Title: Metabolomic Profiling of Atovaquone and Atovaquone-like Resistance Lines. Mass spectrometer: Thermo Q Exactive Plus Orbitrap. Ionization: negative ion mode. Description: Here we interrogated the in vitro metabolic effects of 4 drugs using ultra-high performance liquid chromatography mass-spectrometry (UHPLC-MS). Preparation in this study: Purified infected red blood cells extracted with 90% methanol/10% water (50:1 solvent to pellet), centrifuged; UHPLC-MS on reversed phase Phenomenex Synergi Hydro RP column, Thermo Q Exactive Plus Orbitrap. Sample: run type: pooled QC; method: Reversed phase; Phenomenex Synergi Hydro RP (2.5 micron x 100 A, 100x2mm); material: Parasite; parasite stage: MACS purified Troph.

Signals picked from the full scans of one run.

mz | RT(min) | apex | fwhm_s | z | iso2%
261.171 | 17.91 | 1.1e5 | 15 | - | -
439.282 | 17.92 | 1.4e5 | 15 | 1 | -
527.370 | 17.92 | 1.3e5 | 15 | - | -
436.319 | 17.93 | 2.4e5 | 10 | 1 | -
526.386 | 17.93 | 1.7e5 | 16 | - | -
413.266 | 17.93 | 1.5e5 | 5 | - | -
262.122 | 17.93 | 1.3e5 | 14 | - | -
580.433 | 17.93 | 1.3e5 | 8 | 1 | -
311.123 | 17.93 | 1.1e5 | 7 | - | -
434.303 | 17.94 | 5.1e5 | 8 | 1 | -
457.328 | 17.94 | 5.0e5 | 9 | - | -
524.371 | 17.94 | 3.1e5 | 15 | - | -
253.192 | 17.94 | 2.1e5 | 9 | 1 | -
497.324 | 17.94 | 1.8e5 | 15 | - | -
566.454 | 17.94 | 1.8e5 | 16 | - | -
539.334 | 17.94 | 1.4e5 | 10 | - | -
290.158 | 17.94 | 1.3e5 | 10 | - | -
413.269 | 17.94 | 1.3e5 | 7 | - | -
525.355 | 17.95 | 5.5e5 | 12 | 1 | 4
480.344 | 17.95 | 1.6e5 | 7 | 1 | -
973.548 | 17.96 | 1.2e5 | 7 | 1 | 17
456.307 | 17.97 | 5.7e5 | 6 | 1 | -
523.339 | 17.97 | 3.4e5 | 13 | 1 | -
298.943 | 17.97 | 3.2e5 | 5 | - | -
300.182 | 17.97 | 3.0e5 | 16 | - | -
324.122 | 17.97 | 2.4e5 | 8 | 1 | -
540.365 | 17.97 | 2.3e5 | 9 | 1 | -
328.177 | 17.97 | 2.1e5 | 12 | 1 | -
511.339 | 17.97 | 1.6e5 | 15 | 1 | -
322.133 | 17.97 | 1.4e5 | 15 | - | -
284.104 | 17.97 | 1.4e5 | 8 | - | -
458.332 | 17.97 | 1.2e5 | 9 | 1 | -
483.308 | 17.97 | 1.0e5 | 15 | 1 | -
485.323 | 17.98 | 5.9e5 | 6 | 1 | 4
386.255 | 17.98 | 4.2e5 | 15 | 1 | -
272.150 | 17.98 | 4.1e5 | 6 | 1 | -
471.308 | 17.99 | 7.0e5 | 7 | 1 | 4
436.220 | 17.99 | 1.1e5 | 15 | - | -
470.324 | 18.00 | 3.7e5 | 12 | 1 | 5
485.340 | 18.00 | 2.3e5 | 10 | 1 | -
538.349 | 18.00 | 1.6e5 | 7 | 1 | -
521.323 | 18.00 | 1.1e5 | 7 | 1 | -
482.360 | 18.00 | 1.1e5 | 14 | - | -
529.348 | 18.00 | 1.0e5 | 12 | 1 | -
274.166 | 18.01 | 4.1e5 | 9 | 1 | -
452.266 | 18.01 | 3.9e5 | 6 | - | -
260.150 | 18.01 | 1.8e5 | 13 | 1 | -
510.391 | 18.01 | 1.4e5 | 14 | 1 | -
256.228 | 18.01 | 1.3e5 | 9 | 1 | -
294.171 | 18.02 | 3.0e5 | 9 | 1 | -
533.394 | 18.02 | 1.8e5 | 8 | 1 | -
366.263 | 18.03 | 2.2e5 | 9 | 1 | -
345.281 | 18.03 | 2.1e5 | 8 | - | -
303.193 | 18.03 | 1.1e5 | 9 | 1 | -
512.371 | 18.06 | 1.4e5 | 9 | 1 | -
343.261 | 18.07 | 2.7e5 | 9 | - | -
302.178 | 18.07 | 1.0e5 | 5 | - | -
489.295 | 18.08 | 4.1e5 | 5 | 1 | -
481.329 | 18.08 | 3.9e5 | 5 | 1 | -
322.164 | 18.08 | 2.8e5 | 6 | 1 | -
495.344 | 18.08 | 1.6e5 | 16 | 1 | -
499.449 | 18.08 | 1.3e5 | 6 | 1 | -
484.339 | 18.08 | 1.3e5 | 16 | - | -
400.271 | 18.08 | 1.2e5 | 6 | - | -
455.350 | 18.09 | 4.1e5 | 5 | 1 | -
483.345 | 18.09 | 2.8e5 | 5 | 1 | -
568.470 | 18.09 | 2.4e5 | 8 | 1 | -
538.386 | 18.09 | 1.2e5 | 8 | 1 | -
302.197 | 18.10 | 7.6e5 | 8 | 1 | -
346.186 | 18.10 | 5.4e5 | 5 | 1 | -
345.189 | 18.10 | 2.8e5 | 5 | - | -
497.360 | 18.10 | 2.1e5 | 11 | 1 | -
495.417 | 18.10 | 1.8e5 | 7 | 1 | -
582.486 | 18.10 | 1.3e5 | 5 | 1 | -
399.287 | 18.10 | 1.2e5 | 6 | - | -
367.297 | 18.11 | 3.5e5 | 7 | 1 | -
286.239 | 18.11 | 3.4e5 | 20 | - | -
522.355 | 18.11 | 3.0e5 | 5 | 1 | -
356.281 | 18.11 | 1.5e5 | 5 | 1 | -
369.276 | 18.11 | 1.3e5 | 8 | 1 | -
390.285 | 18.11 | 1.2e5 | 7 | 1 | -
481.310 | 18.11 | 1.1e5 | 5 | 1 | -
310.239 | 18.11 | 1.1e5 | 6 | - | -
377.295 | 18.11 | 1.0e5 | 5 | - | -
508.376 | 18.11 | 1.0e5 | 8 | 1 | -
418.264 | 18.12 | 2.5e5 | 4 | 1 | -
295.203 | 18.12 | 2.3e5 | 7 | 1 | -
328.286 | 18.12 | 1.6e5 | 7 | - | -
352.250 | 18.13 | 1.3e5 | 5 | - | -
493.329 | 18.13 | 1.2e5 | 22 | 1 | -
451.319 | 18.14 | 4.7e5 | 5 | 1 | -
251.132 | 18.14 | 3.2e5 | 6 | 1 | -
354.266 | 18.14 | 1.6e5 | 6 | 1 | -
344.980 | 18.14 | 1.1e5 | 5 | - | -
506.360 | 18.14 | 1.1e5 | 7 | 1 | -
468.309 | 18.15 | 2.8e5 | 8 | 1 | 10
267.172 | 18.15 | 1.2e5 | 10 | - | -
340.286 | 18.15 | 1.1e5 | 7 | - | -
453.443 | 18.15 | 9.9e4 | 28 | - | -
301.177 | 18.17 | 5.4e5 | 6 | - | -
351.266 | 18.17 | 4.4e5 | 7 | 1 | -
292.153 | 18.17 | 2.8e5 | 8 | 1 | -
421.308 | 18.17 | 2.6e5 | 7 | 1 | -
438.287 | 18.17 | 1.9e5 | 5 | 1 | -
452.314 | 18.17 | 1.1e5 | 8 | 1 | -
313.120 | 18.17 | 1.1e5 | 7 | - | -
520.376 | 18.18 | 1.0e5 | 7 | 1 | -
536.371 | 18.21 | 2.7e5 | 8 | 1 | -
282.948 | 18.21 | 1.3e5 | 5 | - | -
509.324 | 18.22 | 2.0e5 | 6 | 1 | -
459.297 | 18.22 | 1.1e5 | 5 | - | -
478.279 | 18.22 | 1.0e5 | 5 | 1 | -
456.297 | 18.23 | 2.9e5 | 5 | 1 | -
335.169 | 18.23 | 2.3e5 | 7 | 1 | -
440.303 | 18.23 | 1.7e5 | 5 | 1 | -
334.173 | 18.23 | 1.3e5 | 7 | - | -
333.219 | 18.24 | 1.4e5 | 7 | 1 | -
724.414 | 18.24 | 1.1e5 | 5 | 1 | -
352.177 | 18.24 | 9.9e4 | 6 | - | -
399.203 | 18.25 | 2.4e5 | 6 | 1 | -
267.208 | 18.25 | 2.3e5 | 7 | 1 | -
298.167 | 18.25 | 1.6e5 | 14 | 1 | -
566.334 | 18.25 | 1.3e5 | 5 | 1 | -
454.329 | 18.26 | 2.4e5 | 6 | 1 | -
473.324 | 18.26 | 2.1e5 | 5 | 1 | -
528.355 | 18.26 | 1.8e5 | 5 | 1 | -
525.355 | 18.28 | 5.0e5 | 8 | 1 | -
286.166 | 18.28 | 4.8e5 | 13 | 1 | -
542.381 | 18.29 | 2.6e5 | 5 | 1 | -
597.413 | 18.29 | 2.5e5 | 5 | 1 | -
404.227 | 18.29 | 2.1e5 | 7 | 1 | -
349.196 | 18.29 | 1.4e5 | 7 | - | -
256.192 | 18.29 | 1.0e5 | 11 | - | -
526.386 | 18.30 | 2.6e5 | 10 | 1 | -
337.286 | 18.30 | 1.7e5 | 7 | 1 | -
330.193 | 18.30 | 1.2e5 | 36 | - | -
270.244 | 18.32 | 2.5e5 | 37 | - | -
428.314 | 18.32 | 2.0e5 | 11 | 1 | -
307.155 | 18.32 | 1.1e5 | 7 | - | -
352.213 | 18.32 | 9.7e4 | 19 | - | -
301.213 | 18.33 | 1.3e5 | 22 | 1 | -
298.275 | 18.35 | 3.2e5 | 7 | 1 | -
294.244 | 18.35 | 1.7e5 | 6 | 1 | -
354.193 | 18.35 | 9.7e4 | 8 | - | -
343.261 | 18.36 | 7.6e5 | 13 | 1 | -
285.182 | 18.36 | 1.7e5 | 7 | 1 | -
510.392 | 18.37 | 1.6e5 | 16 | 1 | -
356.208 | 18.38 | 3.8e5 | 8 | 1 | -
342.193 | 18.39 | 1.0e5 | 29 | - | -
937.242 | 18.40 | 1.9e5 | 11 | 1 | -
540.366 | 18.40 | 1.5e5 | 17 | 1 | -
313.214 | 18.41 | 4.2e5 | 9 | 1 | -
538.386 | 18.43 | 1.9e5 | 15 | 1 | -
252.197 | 18.44 | 4.9e5 | 6 | 1 | -
509.360 | 18.44 | 4.1e5 | 14 | 1 | -
284.151 | 18.44 | 2.4e5 | 6 | 1 | -
311.234 | 18.44 | 2.1e5 | 7 | 1 | -
266.176 | 18.45 | 4.5e5 | 16 | 1 | -
479.350 | 18.45 | 2.6e5 | 7 | 1 | -
267.208 | 18.45 | 2.6e5 | 7 | 1 | -
468.117 | 18.45 | 1.3e5 | 14 | 2 | -
269.140 | 18.46 | 2.2e5 | 6 | 1 | -
299.198 | 18.46 | 1.4e5 | 8 | 1 | -
312.182 | 18.47 | 4.4e5 | 20 | 1 | -
343.224 | 18.47 | 9.7e4 | 11 | - | -
255.172 | 18.48 | 1.1e5 | 10 | - | -
329.245 | 18.50 | 5.2e5 | 14 | 1 | -
523.339 | 18.50 | 2.8e5 | 19 | 1 | -
522.355 | 18.51 | 3.6e5 | 5 | 1 | -
264.161 | 18.51 | 1.2e5 | 8 | - | -
291.172 | 18.51 | 1.1e5 | 6 | - | -
272.187 | 18.52 | 4.7e5 | 17 | 1 | -
295.203 | 18.53 | 5.5e5 | 11 | 1 | -
284.187 | 18.53 | 5.4e5 | 14 | 1 | -
495.345 | 18.53 | 1.4e5 | 14 | 1 | -
358.205 | 18.53 | 1.2e5 | 9 | - | -
580.434 | 18.53 | 1.1e5 | 12 | 1 | -
306.192 | 18.54 | 5.8e5 | 6 | 1 | -
536.371 | 18.54 | 5.0e5 | 5 | 1 | -
325.214 | 18.54 | 3.1e5 | 12 | 1 | -
252.161 | 18.54 | 3.0e5 | 12 | 1 | -
378.190 | 18.54 | 1.3e5 | 11 | - | -
467.313 | 18.55 | 7.2e5 | 6 | 1 | -
523.376 | 18.55 | 3.0e5 | 6 | 1 | -
539.371 | 18.55 | 2.7e5 | 8 | 1 | -
489.295 | 18.55 | 1.9e5 | 6 | 1 | -
487.339 | 18.55 | 1.6e5 | 5 | 1 | -
272.151 | 18.55 | 1.3e5 | 5 | - | -
493.365 | 18.55 | 1.2e5 | 6 | - | -
503.311 | 18.55 | 2.5e5 | 5 | 1 | -
521.360 | 18.55 | 1.9e5 | 6 | 1 | -
451.318 | 18.55 | 1.6e5 | 8 | 1 | -
594.449 | 18.55 | 1.5e5 | 5 | 1 | -
537.391 | 18.55 | 1.3e5 | 5 | - | -
483.344 | 18.55 | 1.1e5 | 15 | - | -
253.145 | 18.56 | 6.4e5 | 6 | 1 | -
322.164 | 18.56 | 5.3e5 | 6 | 1 | -
537.355 | 18.56 | 5.3e5 | 6 | 1 | -
345.189 | 18.56 | 5.0e5 | 7 | 1 | 26
399.287 | 18.56 | 2.9e5 | 10 | 1 | -
453.370 | 18.56 | 2.6e5 | 8 | 1 | -
394.976 | 18.56 | 2.4e5 | 5 | - | -
393.349 | 18.56 | 1.6e5 | 8 | 1 | -
494.313 | 18.56 | 1.2e5 | 4 | - | -
350.234 | 18.56 | 1.2e5 | 7 | - | -
550.386 | 18.56 | 1.1e5 | 7 | 1 | -
580.470 | 18.57 | 4.7e5 | 6 | 1 | -
469.329 | 18.57 | 3.9e5 | 8 | 1 | -
484.340 | 18.57 | 2.0e5 | 8 | 1 | -
553.386 | 18.57 | 1.9e5 | 6 | - | -
339.302 | 18.58 | 7.1e5 | 8 | 1 | -
471.344 | 18.58 | 1.4e5 | 9 | 1 | -
580.397 | 18.58 | 1.2e5 | 6 | 1 | -
566.454 | 18.59 | 2.2e5 | 11 | 1 | -
290.198 | 18.59 | 1.6e5 | 9 | - | -
360.293 | 18.59 | 1.4e5 | 11 | - | -
593.381 | 18.59 | 1.3e5 | 5 | 1 | -
498.355 | 18.59 | 1.3e5 | 7 | - | -
427.354 | 18.59 | 1.0e5 | 26 | 1 | -
339.229 | 18.60 | 3.8e5 | 19 | 1 | -
277.192 | 18.60 | 9.7e4 | 11 | - | -
402.212 | 18.61 | 4.1e5 | 7 | 1 | -
341.209 | 18.61 | 2.2e5 | 8 | 1 | -
375.279 | 18.61 | 2.0e5 | 9 | 1 | -
401.215 | 18.61 | 1.9e5 | 7 | - | -
281.187 | 18.61 | 1.1e5 | 22 | - | -
404.242 | 18.61 | 1.1e5 | 5 | - | -
373.141 | 18.61 | 1.0e5 | 6 | - | -
316.908 | 18.62 | 7.1e5 | 5 | 1 | -
481.402 | 18.62 | 5.0e5 | 5 | 1 | -
257.187 | 18.62 | 2.7e5 | 16 | 1 | -
384.312 | 18.62 | 1.4e5 | 9 | 1 | -
262.181 | 18.62 | 1.3e5 | 35 | - | -
356.281 | 18.62 | 1.2e5 | 15 | - | -
354.265 | 18.62 | 1.1e5 | 7 | - | -
388.271 | 18.62 | 1.1e5 | 9 | - | -
322.899 | 18.62 | 9.8e4 | 5 | - | -
372.276 | 18.63 | 2.0e5 | 7 | 1 | -
540.402 | 18.63 | 1.9e5 | 13 | 1 | -
305.174 | 18.64 | 3.0e5 | 5 | 1 | -
383.292 | 18.64 | 1.4e5 | 7 | 1 | -
441.334 | 18.65 | 2.6e5 | 6 | 1 | -
301.213 | 18.65 | 2.5e5 | 9 | 1 | -
370.224 | 18.65 | 1.8e5 | 9 | 1 | -
434.311 | 18.65 | 1.1e5 | 7 | - | -
379.224 | 18.65 | 1.0e5 | 8 | - | -
424.307 | 18.66 | 1.9e5 | 8 | 1 | -
404.227 | 18.66 | 1.2e5 | 7 | - | -
425.339 | 18.69 | 4.4e5 | 8 | 1 | -
300.182 | 18.69 | 2.9e5 | 33 | 1 | -
303.193 | 18.69 | 1.2e5 | 17 | - | -
582.449 | 18.69 | 1.1e5 | 13 | 1 | -
442.318 | 18.69 | 9.8e4 | 11 | 1 | -
395.292 | 18.70 | 2.7e5 | 12 | 1 | -
510.392 | 18.70 | 2.0e5 | 8 | 1 | -
371.292 | 18.70 | 1.3e5 | 15 | 1 | -
293.188 | 18.70 | 1.2e5 | 11 | - | -
283.239 | 18.71 | 2.8e5 | 8 | 1 | -
326.198 | 18.73 | 4.8e5 | 16 | 1 | -
388.233 | 18.73 | 2.1e5 | 7 | 1 | -
269.140 | 18.73 | 1.7e5 | 7 | - | -
387.236 | 18.73 | 1.1e5 | 8 | - | -
327.229 | 18.74 | 5.1e5 | 8 | 1 | -
283.211 | 18.74 | 5.0e5 | 10 | 1 | -
371.256 | 18.74 | 3.7e5 | 10 | 1 | -
298.166 | 18.74 | 1.8e5 | 14 | 1 | -
317.209 | 18.74 | 1.5e5 | 8 | - | -
461.182 | 18.74 | 1.2e5 | 7 | 1 | -
351.229 | 18.74 | 1.0e5 | 15 | - | -
310.276 | 18.75 | 1.9e5 | 6 | 1 | -
406.279 | 18.75 | 1.0e5 | 40 | - | -
366.302 | 18.76 | 7.1e5 | 6 | 1 | -
427.986 | 18.76 | 1.4e5 | 6 | - | -
342.302 | 18.77 | 5.6e5 | 8 | - | -
251.213 | 18.77 | 2.5e5 | 6 | 1 | -
311.234 | 18.77 | 2.5e5 | 22 | 1 | -
250.181 | 18.77 | 1.4e5 | 20 | - | -
479.350 | 18.77 | 9.6e4 | 6 | - | -
255.208 | 18.78 | 2.4e5 | 13 | - | -
304.213 | 18.78 | 1.6e5 | 7 | - | -
338.198 | 18.78 | 1.2e5 | 29 | 1 | -
308.260 | 18.80 | 1.3e5 | 6 | - | -
343.305 | 18.80 | 1.1e5 | 8 | - | -
302.197 | 18.81 | 7.1e5 | 7 | 1 | 12
469.329 | 18.81 | 3.8e5 | 7 | 1 | -
252.197 | 18.81 | 3.3e5 | 9 | - | -
542.418 | 18.81 | 2.0e5 | 5 | 1 | -
511.376 | 18.81 | 1.9e5 | 35 | 1 | -
525.391 | 18.81 | 1.4e5 | 7 | - | -
527.407 | 18.81 | 1.2e5 | 7 | - | -
315.229 | 18.82 | 6.6e5 | 14 | 1 | -
445.187 | 18.82 | 6.5e5 | 6 | 1 | -
348.201 | 18.82 | 4.9e5 | 7 | 1 | 31
485.360 | 18.82 | 4.0e5 | 5 | 1 | -
335.211 | 18.82 | 3.8e5 | 8 | 1 | 32
324.180 | 18.82 | 3.2e5 | 6 | - | -
937.243 | 18.82 | 2.6e5 | 14 | 1 | 15
347.205 | 18.82 | 2.3e5 | 7 | - | -
251.096 | 18.82 | 2.1e5 | 5 | - | -
345.240 | 18.82 | 1.8e5 | 10 | 1 | -
471.344 | 18.82 | 1.7e5 | 15 | 1 | -
541.386 | 18.82 | 1.6e5 | 6 | 1 | -
250.218 | 18.82 | 1.6e5 | 6 | - | -
467.611 | 18.82 | 1.3e5 | 29 | - | -
467.161 | 18.82 | 1.0e5 | 5 | - | -
334.250 | 18.83 | 5.9e5 | 6 | 1 | -
553.386 | 18.83 | 3.5e5 | 5 | 1 | -
524.407 | 18.83 | 1.8e5 | 5 | 1 | -
508.376 | 18.83 | 1.5e5 | 8 | 1 | -
271.203 | 18.83 | 1.4e5 | 18 | - | -
577.434 | 18.83 | 1.1e5 | 5 | - | -
299.198 | 18.83 | 1.1e5 | 10 | - | -
359.292 | 18.84 | 5.1e5 | 8 | - | -
372.220 | 18.84 | 2.6e5 | 6 | 1 | 23
318.192 | 18.84 | 2.0e5 | 6 | - | -
537.355 | 18.84 | 1.9e5 | 7 | 1 | -
317.200 | 18.84 | 1.8e5 | 6 | - | -
308.187 | 18.84 | 1.6e5 | 12 | 1 | -
621.413 | 18.84 | 1.4e5 | 4 | - | -
415.231 | 18.84 | 1.3e5 | 6 | - | -
301.250 | 18.84 | 1.3e5 | 6 | - | -
299.271 | 18.84 | 1.3e5 | 8 | - | -
329.245 | 18.85 | 7.1e5 | 7 | 1 | -
368.317 | 18.85 | 4.6e5 | 6 | 1 | -
416.227 | 18.85 | 2.7e5 | 6 | 1 | -
357.276 | 18.85 | 2.6e5 | 7 | 1 | -
392.206 | 18.85 | 2.1e5 | 6 | 1 | -
457.402 | 18.85 | 1.7e5 | 25 | 1 | -
485.324 | 18.85 | 1.1e5 | 7 | - | -
561.402 | 18.85 | 1.0e5 | 8 | - | -
592.434 | 18.85 | 9.7e4 | 6 | 1 | -
294.171 | 18.88 | 2.9e5 | 9 | 1 | -
467.109 | 18.88 | 2.6e5 | 28 | - | -
319.216 | 18.88 | 2.3e5 | 6 | 1 | 31
434.311 | 18.88 | 1.5e5 | 6 | - | -
335.234 | 18.88 | 1.0e5 | 21 | - | -
365.245 | 18.90 | 5.1e5 | 6 | 1 | -
374.309 | 18.91 | 7.3e5 | 5 | 1 | 4
397.307 | 18.91 | 6.7e5 | 7 | 1 | -
381.276 | 18.91 | 4.4e5 | 8 | 1 | -
267.160 | 18.91 | 2.2e5 | 12 | 1 | -
394.294 | 18.91 | 2.2e5 | 6 | 1 | -
337.286 | 18.91 | 2.1e5 | 7 | 1 | -
332.245 | 18.91 | 1.9e5 | 6 | - | -
444.973 | 18.92 | 2.5e5 | 6 | - | -
541.459 | 18.92 | 1.9e5 | 5 | 1 | -
418.316 | 18.92 | 1.7e5 | 6 | 1 | -
373.312 | 18.92 | 1.4e5 | 6 | - | -
346.260 | 18.92 | 1.3e5 | 13 | - | -
401.339 | 18.93 | 5.9e5 | 11 | 1 | -
395.328 | 18.93 | 3.0e5 | 6 | 1 | -
373.263 | 18.93 | 2.3e5 | 7 | 1 | 35
362.255 | 18.93 | 1.8e5 | 8 | - | -
264.137 | 18.93 | 1.6e5 | 6 | - | -
295.155 | 18.93 | 1.0e5 | 7 | - | -
564.439 | 18.93 | 9.8e4 | 8 | - | -
455.313 | 18.94 | 3.0e5 | 9 | 1 | -
275.187 | 18.94 | 2.1e5 | 9 | - | -
579.511 | 18.96 | 3.9e5 | 4 | 1 | -
521.360 | 18.96 | 1.7e5 | 8 | - | -
483.344 | 18.96 | 1.1e5 | 16 | - | -
300.218 | 18.97 | 7.7e5 | 11 | - | -
493.365 | 18.97 | 6.4e5 | 6 | 1 | -
354.265 | 18.97 | 5.0e5 | 6 | 1 | -
302.189 | 18.97 | 4.3e5 | 6 | 1 | 35
521.396 | 18.97 | 1.8e5 | 5 | 1 | -
384.312 | 18.97 | 1.6e5 | 11 | - | -
550.386 | 18.97 | 1.6e5 | 10 | 1 | -
382.260 | 18.97 | 1.2e5 | 7 | - | -
330.184 | 18.97 | 1.1e5 | 7 | - | -
451.318 | 18.97 | 9.7e4 | 8 | - | -
496.365 | 18.97 | 9.7e4 | 5 | - | -
509.396 | 18.98 | 3.8e5 | 5 | 1 | -
399.250 | 18.98 | 2.2e5 | 9 | - | -
408.312 | 18.98 | 1.7e5 | 6 | 1 | -
426.323 | 18.98 | 1.7e5 | 7 | 1 | -
537.391 | 18.98 | 1.4e5 | 6 | - | -
323.234 | 18.99 | 2.2e5 | 13 | 1 | -
368.245 | 18.99 | 2.0e5 | 33 | - | -
320.200 | 18.99 | 1.4e5 | 16 | - | -
385.308 | 19.00 | 3.7e5 | 7 | 1 | -
284.223 | 19.01 | 5.5e5 | 20 | 1 | -
285.219 | 19.01 | 1.5e5 | 34 | - | -
316.249 | 19.02 | 6.4e5 | 7 | 1 | -
286.203 | 19.02 | 4.6e5 | 29 | - | -
434.266 | 19.02 | 4.5e5 | 5 | 1 | -
353.281 | 19.02 | 4.4e5 | 8 | - | -
314.234 | 19.02 | 4.3e5 | 7 | 1 | -
328.213 | 19.02 | 3.8e5 | 56 | - | -
357.240 | 19.02 | 3.5e5 | 13 | 1 | -
279.208 | 19.02 | 2.3e5 | 9 | 1 | -
407.256 | 19.02 | 2.2e5 | 7 | 1 | -
372.240 | 19.02 | 2.1e5 | 22 | - | -
374.245 | 19.02 | 2.1e5 | 6 | 1 | -
526.386 | 19.02 | 2.0e5 | 12 | 1 | -
253.145 | 19.02 | 1.9e5 | 6 | - | -
358.224 | 19.02 | 1.9e5 | 82 | 1 | -
308.235 | 19.02 | 1.3e5 | 5 | - | -
456.017 | 19.02 | 1.3e5 | 5 | - | -
381.240 | 19.02 | 1.1e5 | 40 | - | -
